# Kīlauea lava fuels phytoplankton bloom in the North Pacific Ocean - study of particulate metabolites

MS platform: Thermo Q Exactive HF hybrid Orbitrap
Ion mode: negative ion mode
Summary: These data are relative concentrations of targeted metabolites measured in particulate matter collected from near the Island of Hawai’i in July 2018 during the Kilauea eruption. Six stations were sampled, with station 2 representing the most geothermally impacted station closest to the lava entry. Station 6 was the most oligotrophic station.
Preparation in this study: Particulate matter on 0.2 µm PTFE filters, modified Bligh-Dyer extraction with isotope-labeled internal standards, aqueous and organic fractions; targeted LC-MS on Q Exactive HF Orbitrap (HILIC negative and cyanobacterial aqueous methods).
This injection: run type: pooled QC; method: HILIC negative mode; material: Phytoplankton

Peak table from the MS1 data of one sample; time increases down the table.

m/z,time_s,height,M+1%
625.9945,650,4.5e4,-
804.6685,650,4.5e4,-
338.9664,650,1.9e5,-
304.9869,650,7.8e4,-
127.8965,650,6.2e4,-
305.9771,650,5.8e4,-
302.9897,652,1.7e5,-
840.0030,652,1.6e5,-
340.9635,652,1.6e5,-
801.3405,652,1.2e5,-
407.9895,652,1.1e5,-
396.9125,652,1.0e5,-
382.4863,652,7.7e4,-
838.0069,652,2.8e5,-
836.0100,652,2.6e5,-
695.3340,652,2.4e5,-
836.6759,652,2.3e5,-
498.9915,652,2.2e5,-
835.3459,652,2.1e5,-
356.9834,652,1.8e5,-
838.6728,652,1.8e5,-
464.9869,652,1.6e5,-
802.6725,652,1.5e5,-
497.6601,652,1.5e5,-
552.6602,652,1.3e5,-
800.6741,652,1.3e5,-
783.0065,652,1.2e5,55
364.8899,652,1.2e5,-
517.3243,652,1.1e5,-
732.0002,652,1.1e5,-
460.9934,652,1.1e5,-
250.9766,652,1.1e5,-
346.8791,652,9.7e4,-
409.9867,652,9.6e4,-
596.4962,652,9.3e4,-
597.4951,652,8.6e4,-
463.9886,652,7.8e4,-
551.3283,652,7.3e4,-
437.4863,652,5.2e4,-
288.9094,653,2.5e5,-
330.4817,653,2.1e5,-
108.9187,653,1.5e5,-
233.9243,653,1.4e5,-
292.8919,653,1.2e5,-
91.9656,653,1.1e5,-
260.0780,653,5.4e4,-
197.9728,654,3.6e5,-
301.9830,654,2.0e5,-
693.3369,654,1.7e5,-
496.9938,654,1.4e5,-
106.9217,654,1.4e5,-
354.9866,654,1.4e5,-
303.9801,654,1.4e5,-
677.0014,654,1.3e5,-
659.3333,654,1.3e5,-
490.4900,654,1.2e5,-
310.9025,654,1.2e5,-
331.4804,654,1.2e5,-
287.9120,654,1.1e5,-
95.9191,654,1.0e5,-
227.7201,654,1.0e5,-
370.8694,654,1.0e5,-
642.3314,654,9.9e4,-
589.3281,654,9.5e4,-
489.4923,654,9.0e4,-
550.6639,654,8.8e4,-
445.3221,654,8.8e4,-
152.8558,654,8.6e4,-
766.0059,654,7.8e4,-
492.4864,654,7.3e4,-
270.8990,654,7.2e4,-
411.9841,654,6.8e4,-
436.4882,654,6.6e4,-
130.7780,654,6.2e4,-
74.9390,655,3.5e5,-
150.8599,655,3.3e5,-
125.9455,655,3.1e5,-
203.0557,655,2.4e5,-
123.9483,655,2.4e5,-
694.6683,655,2.3e5,-
499.6571,655,2.3e5,-
130.8603,655,1.9e5,-
131.2745,655,1.8e5,-
694.0022,655,1.8e5,-
696.6653,655,1.7e5,-
500.3231,655,1.7e5,-
130.5036,655,1.7e5,-
129.2686,655,1.7e5,-
517.9899,655,1.6e5,-
553.3262,655,1.6e5,-
128.5154,655,1.6e5,-
730.6685,655,1.5e5,-
268.9018,655,1.4e5,-
802.0051,655,1.3e5,-
675.6690,655,1.3e5,-
461.9920,655,1.1e5,-
658.6671,655,1.1e5,-
587.9946,655,1.1e5,-
246.9825,655,1.1e5,-
692.6710,655,1.0e5,-
660.6639,655,9.8e4,-
730.0034,655,9.4e4,-
127.9425,655,8.4e4,-
299.9859,655,8.4e4,-
132.4914,655,8.0e4,-
641.6646,655,8.0e4,-
332.4787,655,6.5e4,-
329.4832,656,2.3e5,-
355.9850,656,1.6e5,-
515.9931,656,1.4e5,-
327.4864,656,1.2e5,-
839.0060,656,1.1e5,182
516.6590,656,1.1e5,-
677.6668,656,1.0e5,-
784.3388,656,1.0e5,-
357.9818,656,9.5e4,-
640.9999,656,9.2e4,-
133.2807,656,8.1e4,-
258.7642,657,3.0e5,-
498.3256,657,2.2e5,-
130.9158,657,2.0e5,-
785.0045,657,1.7e5,-
837.0090,657,1.6e5,124
462.9901,657,1.5e5,-
82.9530,657,1.5e5,-
500.9881,657,1.4e5,-
835.0131,657,1.3e5,-
93.9220,657,1.2e5,-
697.3314,657,1.0e5,-
358.9809,657,9.0e4,-
345.1311,657,8.6e4,-
130.9988,657,8.6e4,-
658.0012,657,8.0e4,-
787.0017,657,7.4e4,-
428.3202,657,6.5e4,-
366.6680,657,5.9e4,-
465.9849,657,5.8e4,-
328.4845,658,2.1e5,-
260.7612,658,1.2e5,-
163.0428,658,1.1e5,-
551.9953,658,1.0e5,-
383.4851,658,9.9e4,-
256.9666,658,9.8e4,-
410.9853,658,7.4e4,-
243.0988,659,2.8e5,-
254.7703,659,2.5e5,-
135.0289,659,2.4e5,-
234.9213,659,1.1e5,-
99.9247,660,1.2e5,-
258.9215,660,8.5e4,-
140.9179,661,3.1e5,-
190.8765,661,3.0e5,-
112.9845,661,7.7e4,-
184.8936,662,1.9e5,-
135.8939,662,1.6e5,-
174.0766,662,9.2e4,-
160.8413,662,9.1e4,-
226.9071,662,7.9e4,-
171.8309,663,2.8e5,-
170.8327,663,2.5e5,-
115.0026,663,1.4e5,-
168.8356,663,1.3e5,-
138.8593,663,1.2e5,-
172.8297,663,1.1e5,-
174.8284,663,6.7e4,-
61.0358,663,6.5e4,-
71.0126,663,5.9e4,-
152.9469,664,3.1e5,-
166.9273,664,2.6e5,13
60.9829,664,2.5e5,-
110.9334,664,2.2e5,-
91.0581,664,1.4e5,-
257.9394,664,1.3e5,-
88.0393,664,1.1e5,-
357.8357,664,3.6e4,-
60.8694,664,1.8e5,-
84.0079,664,8.3e4,-
154.0615,664,6.0e4,-
79.9562,665,1.9e5,-
122.9510,665,1.6e5,-
61.0268,665,9.7e4,-
214.0793,665,8.2e4,-
153.9476,665,7.2e4,-
111.0190,665,4.4e4,-
196.9110,665,4.0e4,-
85.0284,665,3.3e4,-
162.9761,665,3.2e4,-
198.9080,665,3.1e4,-
178.8147,666,2.7e5,-
133.9841,666,2.4e5,-
151.9504,666,1.5e5,-
180.8124,666,1.3e5,-
178.9448,666,8.8e4,-
176.9562,666,7.6e4,-
214.7830,666,5.0e4,-
97.9720,666,4.8e4,-
157.0003,666,4.5e4,-
221.0665,666,4.1e4,-
117.9277,666,4.0e4,-
114.9352,667,1.9e5,-
61.0162,667,6.9e4,-
60.9791,667,4.7e4,-
264.9432,667,4.4e4,-
148.1124,667,4.3e4,-
175.0305,667,3.5e4,-
146.8659,668,3.2e5,-
186.8822,668,2.1e5,-
61.0027,668,1.7e5,-
190.8766,668,1.4e5,-
228.0700,668,6.0e4,-
135.0059,668,6.0e4,-
60.9830,669,3.0e5,-
142.9164,669,2.1e5,-
242.0800,669,1.6e5,-
95.9750,669,1.3e5,-
60.9736,669,6.2e4,-
227.7186,669,4.9e4,-
226.9157,669,4.4e4,-
127.0252,669,3.3e4,-
182.0314,670,2.8e5,-
176.8167,670,1.8e5,-
292.0727,670,1.0e5,-
139.0252,670,7.3e4,-
209.9417,670,6.9e4,-
129.0547,670,5.2e4,-
270.0663,670,5.2e4,-
130.9828,670,4.5e4,-
125.0058,670,4.0e4,-
242.8852,670,3.6e4,-
93.9596,671,2.6e5,-
208.9408,671,1.6e5,-
171.0057,671,6.8e4,-
222.9300,671,4.6e4,-
239.1400,671,3.8e4,-
112.9982,673,4.7e4,-
60.8694,674,2.4e5,-
214.0802,674,1.6e5,-
61.0102,674,7.6e4,-
60.9742,674,7.5e4,-
135.9817,674,6.0e4,-
194.9226,674,5.0e4,-
143.0705,674,3.9e4,-
212.8725,674,3.9e4,-
310.8979,674,3.6e4,-
61.0025,675,1.9e5,-
103.0390,675,5.9e4,-
216.7806,675,4.9e4,-
222.9699,675,4.3e4,-
215.0561,675,4.0e4,-
114.9352,676,2.4e5,-
152.9259,676,9.0e4,-
213.7834,676,5.0e4,-
404.5591,677,7.5e4,-
161.0450,677,6.2e4,-
249.9703,678,1.6e5,-
60.9667,678,8.2e4,-
60.9573,678,8.1e4,-
346.0564,678,5.5e4,-
121.9547,678,5.5e4,-
157.9972,678,4.5e4,-
96.0079,678,3.8e4,-
63.9996,679,6.1e4,-
94.9300,679,3.4e4,-
190.9183,679,5.4e4,-
170.9366,680,7.2e4,-
114.9007,680,7.0e4,-
239.1131,680,5.0e4,-
239.1069,681,4.0e4,-
162.9762,681,4.0e4,-
211.0376,682,7.9e4,-
174.8282,682,3.2e4,-
132.0557,683,3.3e5,-
83.0239,683,3.3e5,-
109.0397,683,2.9e5,-
145.0511,683,2.6e5,-
91.0290,683,2.2e5,-
92.0243,683,1.6e5,-
105.0447,683,1.3e5,-
159.0661,683,1.2e5,-
134.0351,683,9.5e4,-
136.0508,683,9.4e4,-
157.0507,683,9.3e4,-
224.9186,683,7.8e4,-
259.0415,683,7.7e4,-
175.0610,683,7.4e4,-
111.0189,683,6.8e4,-
187.0610,683,4.1e4,-
60.8695,684,2.2e5,-
61.0269,684,1.1e5,-
77.9684,684,8.4e4,-
60.9732,684,7.1e4,-
199.1698,684,4.8e4,-
61.1147,685,2.5e5,-
61.0360,685,1.2e5,-
227.7210,685,8.9e4,-
61.0099,685,6.8e4,-
226.9156,685,4.6e4,-
138.0187,686,6.7e4,-
61.0092,688,7.0e4,-
196.0645,688,6.1e4,-
117.9277,688,5.0e4,-
167.9281,688,4.4e4,-
61.1145,689,1.8e5,-
61.0044,689,7.6e4,-
114.9352,690,2.4e5,-
127.0503,690,8.2e4,-
128.0342,690,7.1e4,-
114.9007,690,5.7e4,-
168.0146,691,9.3e4,-
195.9055,691,4.2e4,-
154.9467,692,2.0e5,-
237.1246,692,1.5e5,-
257.9394,692,1.1e5,-
78.9657,692,6.9e4,-
173.8283,692,5.4e4,-
208.9496,692,5.4e4,-
232.9247,693,8.9e4,-
241.0119,693,6.6e4,-
239.1400,693,4.9e4,-
129.0547,693,4.6e4,-
130.9827,693,4.2e4,-
96.9837,693,7.1e4,-
117.0183,693,5.9e4,-
103.0389,693,5.7e4,-
61.1147,694,2.9e5,-
114.9351,694,2.7e5,-
120.9538,694,2.4e5,-
96.9764,694,1.9e5,-
289.0420,694,1.7e5,-
87.0076,694,6.8e4,-
72.9919,694,6.8e4,-
152.9703,694,6.5e4,-
327.0159,694,5.9e4,-
157.0003,694,4.3e4,-
129.0184,695,3.1e5,-
325.0187,695,8.5e4,-
378.0896,695,8.0e4,-
61.0089,695,7.7e4,-
60.9764,695,6.4e4,-
208.9344,696,3.3e5,-
172.9573,696,3.2e5,-
109.0397,696,2.4e5,-
194.9054,696,1.9e5,-
170.9962,696,1.5e5,-
85.0283,696,1.4e5,-
321.0496,696,1.1e5,-
280.1040,696,1.1e5,-
379.0829,697,1.8e5,-
286.9125,697,9.3e4,-
363.0793,697,8.9e4,-
423.0336,697,8.4e4,-
355.1540,697,8.3e4,-
262.1028,697,8.1e4,-
243.1350,697,7.6e4,-
390.1200,697,7.4e4,-
170.9365,697,6.7e4,-
330.8620,697,6.4e4,-
434.0705,697,5.6e4,-
211.2818,697,3.7e4,-
178.0365,698,3.2e5,-
435.0735,698,3.2e5,-
433.0761,698,3.2e5,-
388.1231,698,2.5e5,-
375.1191,698,2.3e5,-
210.9315,698,1.4e5,-
157.0505,698,9.0e4,-
411.0958,698,8.9e4,-
131.0452,698,7.4e4,-
287.1253,699,2.7e5,-
254.8822,699,1.6e5,-
252.8843,699,1.5e5,-
60.9667,699,9.5e4,-
269.1149,699,7.5e4,-
421.0357,699,7.5e4,-
226.9155,699,5.3e4,-
60.8695,700,2.7e5,-
399.1553,700,1.6e5,-
60.9739,700,9.4e4,-
353.0845,700,6.4e4,-
166.0284,701,6.4e4,-
208.9495,701,4.7e4,-
61.0270,702,1.4e5,-
133.0174,702,7.7e4,-
332.8601,702,6.5e4,-
167.0570,702,5.7e4,-
135.9818,703,7.1e4,-
154.9232,703,5.4e4,-
111.0189,703,5.0e4,-
136.9571,703,4.2e4,-
95.9791,704,3.3e5,-
147.0291,704,6.6e4,-
227.7224,705,9.1e4,-
264.9431,705,3.7e4,-
178.9448,706,5.7e4,-
134.9596,707,2.6e5,-
150.9374,707,4.7e4,-
157.9972,708,6.7e4,-
169.0975,708,5.2e4,-
114.9352,709,2.7e5,-
228.0701,709,7.8e4,-
